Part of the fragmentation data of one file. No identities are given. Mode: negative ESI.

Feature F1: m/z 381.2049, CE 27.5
59.0139(0.037), 299.2018(1.000), 381.2045(0.212)

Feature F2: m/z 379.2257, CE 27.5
59.0138(1.000), 61.9884(0.940), 66.0791(0.411), 80.9171(0.393), 83.0776(0.458),
102.0535(0.488), 126.9581(0.501), 153.1049(0.465), 308.3073(0.563)

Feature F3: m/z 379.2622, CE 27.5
59.0140(1.000), 61.9885(0.358), 87.8729(0.248), 92.1007(0.557), 103.9017(0.301),
136.0167(0.309), 176.0849(0.537)

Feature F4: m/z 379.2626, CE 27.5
55.5044(0.775), 65.9434(0.700), 68.7034(0.749), 86.8013(0.900), 111.5701(0.880),
111.8117(0.913), 325.4696(1.000)

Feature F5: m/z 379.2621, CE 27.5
59.0139(0.300), 59.9181(0.111), 61.9883(1.000), 79.0899(0.159), 92.1007(0.162),
311.2232(0.767)

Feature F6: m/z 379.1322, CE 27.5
59.0139(1.000), 61.9883(0.583), 72.8158(0.412), 75.7455(0.406), 76.7736(0.412),
209.1188(0.880)

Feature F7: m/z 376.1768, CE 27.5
61.9884(1.000)

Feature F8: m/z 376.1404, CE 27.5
61.9883(1.000)

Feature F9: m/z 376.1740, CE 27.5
59.0139(0.059), 61.9883(1.000), 84.0090(0.092), 376.1749(0.034)

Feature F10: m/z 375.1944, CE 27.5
59.0138(1.000), 61.9885(0.336), 88.9139(0.076), 158.9816(0.087), 174.9928(0.314),
217.0031(0.881)

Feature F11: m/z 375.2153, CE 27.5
72.9932(0.033), 73.0295(0.041), 80.9170(0.023), 99.9260(0.023), 139.1129(0.040),
153.1289(0.028), 191.1808(0.039), 247.2075(0.030), 293.2127(1.000), 375.2156(0.039)

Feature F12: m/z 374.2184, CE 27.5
59.0138(0.021), 61.9883(1.000)

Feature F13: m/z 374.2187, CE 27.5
61.9883(1.000)

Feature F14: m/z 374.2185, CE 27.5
61.9883(1.000)

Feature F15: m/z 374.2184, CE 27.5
61.9883(1.000)

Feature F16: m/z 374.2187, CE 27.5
61.9883(1.000)

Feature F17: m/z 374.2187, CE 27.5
59.0138(0.044), 61.9883(1.000), 217.0029(0.022)

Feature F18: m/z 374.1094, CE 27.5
59.0139(0.056), 61.9884(1.000)

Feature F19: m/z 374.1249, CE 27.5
61.9883(1.000)

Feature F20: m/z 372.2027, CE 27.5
61.9883(1.000)

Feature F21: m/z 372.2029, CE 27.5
61.9883(1.000)

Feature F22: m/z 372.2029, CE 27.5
61.9883(1.000)

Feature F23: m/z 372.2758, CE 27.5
54.8238(0.738), 56.2094(0.700), 64.2789(0.756), 70.1535(0.832), 76.1800(0.699),
121.4886(0.749), 215.2542(1.000), 304.1380(0.917)

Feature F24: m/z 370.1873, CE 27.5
61.9883(1.000)

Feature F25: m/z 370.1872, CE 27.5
61.9883(1.000)

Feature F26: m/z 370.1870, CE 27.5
61.9883(1.000)

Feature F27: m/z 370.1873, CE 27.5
61.9883(1.000)

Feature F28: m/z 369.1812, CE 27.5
59.0138(0.050), 61.9883(0.055), 86.0310(0.045), 127.0442(0.050), 181.1238(0.051),
197.1187(0.075), 211.1343(0.089), 225.9228(0.059), 293.2117(0.069), 311.2230(0.406),
369.1821(1.000)

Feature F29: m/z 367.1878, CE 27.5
61.9883(1.000)

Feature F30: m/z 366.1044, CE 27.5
61.9884(1.000)

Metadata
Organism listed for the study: Cycas revoluta
Mass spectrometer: Q Exactive
Project: Reference metabolome of Cycas revoluta, several tissues, redundant spectra removed
